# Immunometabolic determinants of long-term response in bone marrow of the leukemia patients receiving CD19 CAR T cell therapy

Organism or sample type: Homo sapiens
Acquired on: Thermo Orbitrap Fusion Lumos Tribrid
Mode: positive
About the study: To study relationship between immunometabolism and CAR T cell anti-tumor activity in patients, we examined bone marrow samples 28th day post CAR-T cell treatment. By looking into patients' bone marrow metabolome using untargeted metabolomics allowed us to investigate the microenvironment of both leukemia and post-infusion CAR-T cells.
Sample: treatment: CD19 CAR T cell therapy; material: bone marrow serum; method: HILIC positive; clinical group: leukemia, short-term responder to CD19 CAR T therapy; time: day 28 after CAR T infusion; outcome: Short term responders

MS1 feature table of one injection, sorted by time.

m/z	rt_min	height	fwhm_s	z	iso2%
277.045	6.59	3.8e5	3	-	-
166.157	6.59	3.8e5	6	-	-
519.087	6.59	3.1e5	3	-	-
418.025	6.59	2.4e5	3	-	-
279.084	6.59	1.9e5	3	-	-
233.063	6.59	1.8e5	4	-	-
308.064	6.59	1.8e5	3	-	-
94.065	6.60	1.0e6	5	-	-
136.076	6.60	6.6e5	5	1	-
120.044	6.60	2.7e5	5	-	-
174.055	6.60	1.9e5	4	-	-
525.330	6.61	2.0e6	3	1	5
231.074	6.61	9.2e5	3	-	-
178.287	6.61	4.1e5	5	-	-
547.312	6.61	4.0e5	3	1	-
450.155	6.61	2.4e5	3	-	-
585.270	6.61	2.3e5	4	-	-
247.048	6.61	2.1e5	2	-	-
203.053	6.62	1.8e6	3	-	-
126.136	6.62	7.3e5	19	-	-
253.056	6.62	5.0e5	5	-	-
230.139	6.62	2.8e5	4	-	-
219.027	6.62	2.6e5	3	-	-
189.145	6.62	2.0e5	5	-	-
133.099	6.62	1.9e5	6	-	-
132.107	6.63	7.4e5	5	-	-
132.105	6.63	7.2e5	4	-	-
132.108	6.63	4.8e5	2	-	-
86.099	6.63	3.6e5	3	-	-
202.155	6.63	2.9e5	5	-	-
258.109	6.63	2.7e5	3	-	-
126.066	6.63	2.6e5	2	-	-
178.086	6.63	2.3e5	4	-	-
158.067	6.63	2.3e5	6	-	-
132.110	6.63	2.1e5	3	-	-
118.083	6.64	1.6e6	3	-	-
177.135	6.64	6.5e5	7	-	-
176.066	6.64	4.9e5	6	-	-
86.098	6.64	1.8e5	3	-	-
112.062	6.65	4.1e5	2	-	-
